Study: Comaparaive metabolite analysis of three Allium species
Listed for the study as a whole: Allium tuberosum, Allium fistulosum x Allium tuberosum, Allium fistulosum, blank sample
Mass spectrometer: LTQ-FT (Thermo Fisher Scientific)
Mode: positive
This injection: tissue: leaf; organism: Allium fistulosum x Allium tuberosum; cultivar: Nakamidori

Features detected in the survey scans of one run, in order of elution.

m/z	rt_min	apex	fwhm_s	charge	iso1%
315.099	42.21	2.4e4	32	-	-
537.158	42.21	1.8e4	36	-	-
683.091	42.21	1.6e4	9	-	-
315.086	42.24	2.7e4	13	-	-
269.814	42.24	1.8e4	41	-	-
630.192	42.30	2.8e4	33	-	-
481.157	42.30	1.7e4	26	-	-
1147.079	42.30	1.6e4	13	-	-
599.401	42.33	4.4e4	11	-	-
378.028	42.33	2.7e4	42	-	-
1495.677	42.33	1.8e4	11	-	-
317.095	42.33	1.6e4	19	-	-
390.112	42.36	1.2e5	43	-	-
1408.792	42.36	3.5e4	104	-	-
962.045	42.36	2.4e4	27	2	69
264.090	42.36	1.8e4	7	-	-
343.267	42.36	1.7e4	47	-	-
810.883	42.40	3.1e4	76	-	-
389.105	42.40	2.4e4	19	-	-
609.312	42.40	2.0e4	43	-	-
685.188	42.40	1.9e4	11	-	-
599.421	42.40	1.7e4	17	-	-
358.368	42.43	3.4e4	11	-	-
1407.788	42.43	2.0e4	17	-	-
1125.685	42.46	2.2e4	25	-	-
703.214	42.46	1.9e4	19	-	-
539.608	42.46	1.7e4	9	-	-
215.848	42.46	1.6e4	20	-	-
1140.658	42.49	3.8e4	53	-	-
694.431	42.49	2.1e4	9	-	-
818.916	42.49	2.1e4	36	-	-
280.248	42.49	1.5e4	39	-	-
1056.845	42.52	8.6e4	105	-	-
308.001	42.58	3.5e4	42	-	-
1132.741	42.58	3.4e4	66	-	-
762.493	42.58	2.0e4	111	-	-
1056.563	42.58	1.7e4	48	-	-
464.130	42.61	6.6e4	9	-	-
1124.684	42.61	4.2e4	127	-	-
541.282	42.61	3.8e4	24	-	-
254.175	42.61	3.5e4	10	-	-
1056.093	42.61	2.9e4	43	-	-
736.477	42.61	2.7e4	11	-	-
812.421	42.61	2.5e4	71	-	-
558.586	42.61	2.4e4	21	-	-
1056.812	42.61	1.6e4	9	-	-
512.273	42.64	2.8e4	133	-	-
741.527	42.64	2.3e4	24	-	-
630.200	42.67	1.7e4	8	-	-
537.142	42.72	2.6e4	54	-	-
1409.459	42.72	2.3e4	8	-	-
776.234	42.72	1.6e4	35	-	-
540.939	42.75	2.5e4	36	-	-
483.050	42.75	1.6e4	57	-	-
464.131	42.78	8.0e4	14	-	-
1056.343	42.78	7.1e4	98	1	50
610.296	42.78	3.5e4	48	-	-
658.409	42.83	3.4e4	9	-	-
1056.813	42.83	1.6e4	9	-	-
379.039	42.85	1.1e5	406	-	-
1409.126	42.85	3.4e4	60	-	-
718.467	42.85	2.8e4	9	-	-
489.037	42.85	1.9e4	19	-	-
1057.095	42.87	5.6e4	87	-	-
266.233	42.87	2.2e4	44	-	-
1495.685	42.87	1.8e4	10	-	-
481.157	42.87	1.7e4	55	-	-
315.093	42.90	8.0e4	52	-	-
376.032	42.90	3.8e4	13	-	-
463.122	42.90	3.0e4	30	-	-
378.028	42.90	2.7e4	13	-	-
343.227	42.90	1.9e4	10	-	-
599.411	42.92	9.5e4	16	1	42
391.285	42.92	1.6e4	21	-	-
236.185	42.95	7.7e4	6	-	-
249.206	42.95	3.0e4	41	-	-
599.401	42.95	2.0e4	22	-	-
253.086	42.99	1.6e4	36	-	-
297.137	43.04	1.6e4	14	-	-
391.109	43.06	7.0e4	62	1	18
783.575	43.09	1.7e4	59	-	-
810.436	43.14	4.2e4	19	-	-
810.873	43.14	2.0e4	22	-	-
1118.689	43.14	1.6e4	13	-	-
621.230	43.16	1.7e4	60	-	-
465.128	43.19	7.8e4	68	-	-
224.012	43.19	2.9e4	33	-	-
619.437	43.22	4.3e4	16	1	43
818.916	43.22	1.8e4	21	-	-
308.001	43.25	3.6e4	27	-	-
630.192	43.25	3.0e4	48	-	-
810.341	43.25	1.6e4	60	-	-
249.206	43.28	3.2e4	163	-	-
1039.664	43.31	3.4e4	58	-	-
1409.128	43.31	3.2e4	18	-	-
804.541	43.31	2.8e4	67	-	-
648.231	43.31	2.4e4	28	-	-
1409.458	43.31	1.7e4	16	-	-
584.409	43.34	1.8e4	23	-	-
1136.969	43.37	2.6e4	14	-	-
866.487	43.37	2.6e4	34	-	-
1137.377	43.37	2.0e4	28	-	-
1138.304	43.37	2.0e4	29	-	-
537.159	43.37	1.9e4	45	-	-
1038.661	43.40	6.3e4	54	-	-
1408.124	43.40	3.3e4	18	-	-
810.383	43.40	3.1e4	21	-	-
813.465	43.40	2.9e4	20	-	-
489.038	43.40	1.8e4	46	-	-
866.736	43.43	4.5e4	25	-	-
540.605	43.46	2.8e4	62	-	-
791.532	43.46	2.6e4	60	-	-
345.282	43.46	1.6e4	65	-	-
1243.591	43.46	1.6e4	43	-	-
391.109	43.49	7.8e4	43	-	-
376.032	43.49	4.4e4	27	1	20
1138.344	43.52	1.1e5	39	-	-
1229.550	43.52	9.0e4	86	1	70
1137.972	43.52	4.1e4	36	-	-
309.998	43.52	3.3e4	51	-	-
1137.712	43.52	2.3e4	32	-	-
1229.506	43.52	2.0e4	48	-	-
1138.047	43.52	2.0e4	13	-	-
1241.494	43.55	8.2e4	55	1	81
866.987	43.55	4.2e4	29	-	-
1137.303	43.55	4.1e4	39	-	-
517.338	43.55	2.4e4	9	-	-
818.414	43.55	1.8e4	49	-	-
623.279	43.58	7.3e4	76	-	-
1244.549	43.58	5.6e4	49	-	-
198.185	43.58	1.6e4	58	-	-
1139.013	43.64	2.4e4	21	-	-
1241.625	43.64	1.8e4	53	-	-
622.264	43.67	4.2e4	30	-	-
548.336	43.67	3.6e4	11	-	-
867.490	43.67	2.2e4	11	-	-
1137.638	43.70	5.5e4	39	1	13
785.590	43.70	1.7e4	9	-	-
469.354	43.72	6.3e4	20	-	-
673.325	43.72	4.6e4	9	-	-
672.425	43.72	3.4e4	13	-	-
1243.501	43.72	3.2e4	41	-	-
675.191	43.72	2.5e4	58	-	-
224.012	43.72	2.4e4	7	-	-
1155.318	43.72	1.8e4	11	-	-
315.093	43.78	4.7e4	35	-	-
389.117	43.78	4.1e4	11	-	-
537.142	43.81	2.6e4	39	-	-
1229.505	43.81	1.8e4	51	-	-
610.296	43.84	2.9e4	16	-	-
762.493	43.84	1.6e4	42	-	-
810.435	43.87	4.0e4	13	-	-
810.873	43.87	2.3e4	25	-	-
466.128	43.87	2.1e4	46	-	-
280.248	43.90	1.9e4	88	-	-
654.436	43.93	2.8e4	13	-	-
297.137	43.93	1.6e4	21	-	-
465.128	43.96	7.5e4	35	-	-
812.420	43.96	2.5e4	9	-	-
343.267	43.96	1.6e4	105	-	-
224.012	43.99	2.7e4	16	-	-
482.154	43.99	1.7e4	46	-	-
481.158	44.05	2.0e4	34	-	-
538.156	44.05	1.7e4	87	-	-
469.354	44.08	6.4e4	73	-	-
391.264	44.08	2.4e4	10	-	-
266.233	44.08	2.2e4	31	-	-
293.211	44.20	2.2e4	5	-	-
672.425	44.20	2.0e4	8	-	-
541.275	44.22	2.4e4	7	-	-
687.286	44.22	1.9e4	8	-	-
376.032	44.25	3.9e4	55	-	-
309.998	44.25	3.2e4	58	-	-
382.030	44.25	3.1e4	130	-	-
380.027	44.25	2.0e4	17	-	-
609.240	44.28	1.7e4	44	-	-
315.093	44.31	3.3e4	12	-	-
818.916	44.31	1.6e4	22	-	-
391.109	44.34	8.1e4	22	-	-
520.139	44.34	2.1e4	20	-	-
464.131	44.37	1.1e5	51	-	-
540.613	44.39	1.1e5	485	-	-
601.426	44.48	2.9e4	16	-	-
371.102	44.48	2.3e4	89	-	-
266.233	44.48	2.0e4	14	-	-
540.948	44.51	8.9e4	277	-	-
670.430	44.51	2.5e4	11	-	-
744.556	44.51	2.1e4	70	-	-
609.312	44.51	1.8e4	55	-	-
269.812	44.51	1.6e4	9	-	-
812.422	44.54	2.3e4	73	-	-
389.104	44.57	3.1e4	9	-	-
619.437	44.57	2.6e4	7	-	-
345.282	44.57	1.7e4	44	-	-
391.109	44.60	8.4e4	29	-	-
810.436	44.60	3.7e4	9	-	-
315.093	44.60	3.3e4	63	-	-
712.479	44.60	2.0e4	11	-	-
539.630	44.60	1.7e4	14	-	-
224.012	44.60	1.7e4	29	-	-
540.605	44.63	2.5e4	41	-	-
311.995	44.63	1.7e4	45	-	-
470.358	44.67	2.3e4	102	-	-
359.750	44.70	2.0e4	15	-	-
811.439	44.70	2.0e4	139	-	-
537.158	44.76	2.0e4	18	-	-
676.420	44.79	4.8e4	11	1	39
718.467	44.79	4.1e4	13	-	-
810.382	44.79	3.3e4	9	2	95
705.422	44.79	1.7e4	16	-	-
660.425	44.82	6.8e4	11	-	-
702.472	44.85	3.3e4	11	-	-
537.142	44.85	3.0e4	57	-	-
818.415	44.85	2.0e4	45	-	-
464.123	44.85	1.7e4	80	-	-
714.508	44.88	4.7e4	112	-	-
376.031	44.88	3.8e4	16	-	-
780.556	44.88	1.8e4	92	-	-
463.114	44.88	1.5e4	23	-	-
634.409	44.91	6.8e4	11	1	31
540.605	44.91	2.3e4	23	-	-
378.025	44.91	1.9e4	43	-	-
610.307	44.91	1.6e4	107	-	-
391.110	44.94	7.8e4	11	-	-
480.158	44.94	5.6e4	244	-	-
810.437	44.94	4.2e4	47	-	-
694.468	44.94	1.9e4	7	-	-
463.124	44.97	5.6e4	25	-	-
741.528	44.97	2.6e4	164	-	-
718.531	44.97	2.5e4	56	-	-
280.249	44.97	2.2e4	31	-	-
266.233	44.97	2.2e4	16	-	-
568.192	45.00	4.3e4	93	-	-
376.031	45.00	3.7e4	11	-	-
610.296	45.00	3.6e4	98	-	-
296.259	45.00	2.5e4	9	-	-
609.240	45.00	1.9e4	29	-	-
810.902	45.03	8.6e4	266	-	-
392.109	45.03	1.7e4	65	-	-
539.625	45.03	1.6e4	20	-	-
1120.732	45.03	1.6e4	15	-	-
811.406	45.06	4.2e4	29	-	-
269.812	45.06	1.9e4	34	-	-
609.240	45.09	2.2e4	36	-	-
509.289	45.09	1.8e4	15	-	-
465.128	45.12	8.8e4	61	-	-
740.524	45.12	5.8e4	311	-	-
371.102	45.12	2.1e4	58	-	-
359.748	45.15	2.0e4	16	-	-
469.355	45.18	5.9e4	27	-	-
390.107	45.18	2.1e4	14	-	-
715.512	45.21	2.1e4	78	-	-
224.012	45.21	1.6e4	32	-	-
716.510	45.24	3.0e4	69	1	48
1139.619	45.27	2.3e4	58	-	-
716.539	45.27	1.7e4	18	-	-
668.177	45.33	2.3e4	18	-	-
539.147	45.36	3.9e4	157	-	-
1038.662	45.36	1.9e4	36	-	-
850.255	45.36	1.7e4	21	-	-
618.430	45.39	9.3e4	11	1	31
583.416	45.41	9.1e4	11	1	43
601.416	45.41	4.5e4	11	1	47
1123.721	45.41	1.8e4	43	-	-
617.421	45.41	1.7e4	56	-	-
391.111	45.48	8.4e4	7	-	-
810.880	45.48	2.4e4	40	-	-
236.184	45.51	1.1e5	38	-	-
463.137	45.51	4.2e4	125	-	-
380.037	45.51	2.0e4	9	-	-
1123.645	45.54	3.6e4	65	1	58
311.995	45.54	2.0e4	36	-	-
1125.689	45.57	4.2e4	92	-	-
537.159	45.57	2.2e4	43	-	-
1037.515	45.57	1.9e4	13	-	-
391.109	45.60	9.8e4	11	-	-
954.573	45.60	2.0e4	28	-	-
1039.664	45.60	1.6e4	25	-	-
541.283	45.63	4.1e4	43	-	-
628.185	45.63	1.7e4	119	-	-
730.541	45.63	1.5e4	20	-	-
704.212	45.66	2.4e4	49	-	-
965.029	45.66	1.6e4	16	-	-
965.056	45.69	1.1e5	61	2	71
520.139	45.69	3.0e4	74	-	-
1280.218	45.69	2.6e4	26	-	-
488.774	45.72	5.5e4	18	-	-
959.577	45.72	4.5e4	109	-	-
615.480	45.72	2.2e4	7	-	-
1140.623	45.72	1.7e4	33	-	-
1279.718	45.75	5.1e4	52	-	-
954.594	45.75	3.9e4	101	1	65
380.027	45.75	2.7e4	22	-	-
1312.628	45.75	2.2e4	18	-	-
832.574	45.75	1.8e4	45	-	-
497.262	45.75	1.7e4	13	-	-
964.528	45.75	1.6e4	20	-	-
343.267	45.75	1.6e4	48	-	-
236.184	45.78	1.2e5	61	-	-
957.069	45.78	8.5e4	88	-	-
308.001	45.78	5.2e4	45	-	-
964.055	45.78	4.2e4	87	-	-
382.030	45.78	3.0e4	15	-	-
852.811	45.78	2.6e4	68	-	-
949.082	45.81	1.8e4	33	-	-
447.251	45.81	1.7e4	9	-	-
496.258	45.84	5.5e4	67	-	-
966.558	45.84	2.9e4	44	-	-
975.549	45.84	2.7e4	26	-	-
956.627	45.87	5.6e4	99	-	-
964.554	45.90	1.1e5	85	-	-
811.404	45.90	2.9e4	24	-	-
447.252	45.90	1.6e4	7	-	-
480.284	45.90	1.6e4	11	-	-
937.617	45.93	6.7e4	31	-	-
957.571	45.93	5.0e4	92	-	-
496.760	45.93	4.6e4	59	-	-
495.760	45.93	3.5e4	33	-	-
1432.854	45.93	2.7e4	13	-	-
853.479	45.93	2.1e4	43	-	-
624.390	45.93	1.9e4	9	-	-
583.416	45.93	1.6e4	27	-	-
937.549	45.96	6.8e4	31	1	54
1279.216	45.96	5.8e4	103	-	-
937.640	45.96	3.3e4	83	1	52
954.647	45.96	2.1e4	96	1	59
488.265	45.96	1.6e4	49	-	-
378.040	45.99	6.3e4	221	1	24
666.437	45.99	5.9e4	13	-	-
488.774	45.99	5.9e4	79	-	-
776.513	45.99	4.5e4	71	-	-
382.030	45.99	3.1e4	27	-	-
1134.754	45.99	2.9e4	64	-	-
960.580	45.99	2.8e4	104	-	-
843.460	45.99	2.5e4	42	-	-
758.553	45.99	2.2e4	20	-	-
965.029	45.99	1.6e4	13	-	-
775.556	46.02	1.0e5	87	1	53
376.032	46.02	6.4e4	60	-	-
938.620	46.02	3.7e4	33	-	-
853.145	46.02	3.1e4	25	-	-
538.157	46.02	3.0e4	16	-	-
775.468	46.02	2.8e4	55	-	-
615.503	46.02	2.0e4	20	-	-
611.159	46.02	1.9e4	24	-	-
1424.861	46.02	1.7e4	13	-	-
775.589	46.02	1.6e4	40	-	-
1261.704	46.05	4.1e4	62	1	64
614.508	46.05	2.8e4	76	-	-
777.530	46.05	2.7e4	69	-	-
776.574	46.05	2.6e4	49	-	-
470.358	46.05	1.9e4	81	-	-
758.589	46.05	1.6e4	33	-	-
613.442	46.08	3.0e4	57	-	-
380.038	46.08	2.4e4	16	-	-
965.530	46.08	1.6e4	13	-	-
378.029	46.11	4.9e4	87	-	-
636.426	46.11	1.7e4	13	-	-
609.293	46.14	1.0e5	84	-	-
757.529	46.14	6.1e4	82	-	-
760.579	46.14	3.0e4	37	-	-
707.439	46.14	2.4e4	9	-	-
674.443	46.17	1.1e5	15	1	39
377.042	46.17	1.1e5	594	-	-
391.111	46.17	1.0e5	5	-	-
776.526	46.17	9.3e4	80	-	-
613.505	46.17	6.1e4	85	-	-
389.117	46.17	5.1e4	40	-	-
464.125	46.17	2.7e4	57	-	-
489.276	46.17	2.5e4	76	-	-
948.580	46.17	1.9e4	32	-	-
641.574	46.17	1.7e4	22	-	-
308.001	46.21	4.2e4	11	-	-
957.630	46.21	1.8e4	64	-	-
864.273	46.21	1.7e4	23	-	-
391.110	46.24	9.5e4	71	1	21
654.499	46.24	1.7e4	52	-	-
488.273	46.27	8.9e4	99	-	-
937.617	46.27	6.5e4	33	-	-
595.475	46.27	5.8e4	62	-	-
1101.666	46.27	2.9e4	46	1	77
758.531	46.27	2.5e4	80	-	-
1495.687	46.27	2.1e4	41	-	-
610.214	46.27	1.7e4	36	-	-
389.108	46.30	7.8e4	78	-	-
463.126	46.30	6.5e4	52	-	-
812.512	46.30	4.7e4	9	1	37
758.553	46.30	2.6e4	16	1	44
517.773	46.30	1.6e4	23	-	-
968.637	46.32	9.8e4	44	1	50
1119.734	46.32	8.8e4	67	-	-
308.001	46.32	4.4e4	21	-	-
249.206	46.32	3.6e4	66	-	-
615.481	46.32	3.0e4	70	-	-
1099.649	46.32	2.1e4	49	1	62
939.626	46.32	1.5e4	67	-	-
382.030	46.35	3.7e4	19	-	-
939.577	46.35	2.7e4	45	-	-
465.122	46.35	1.6e4	80	-	-
762.495	46.35	1.6e4	14	-	-
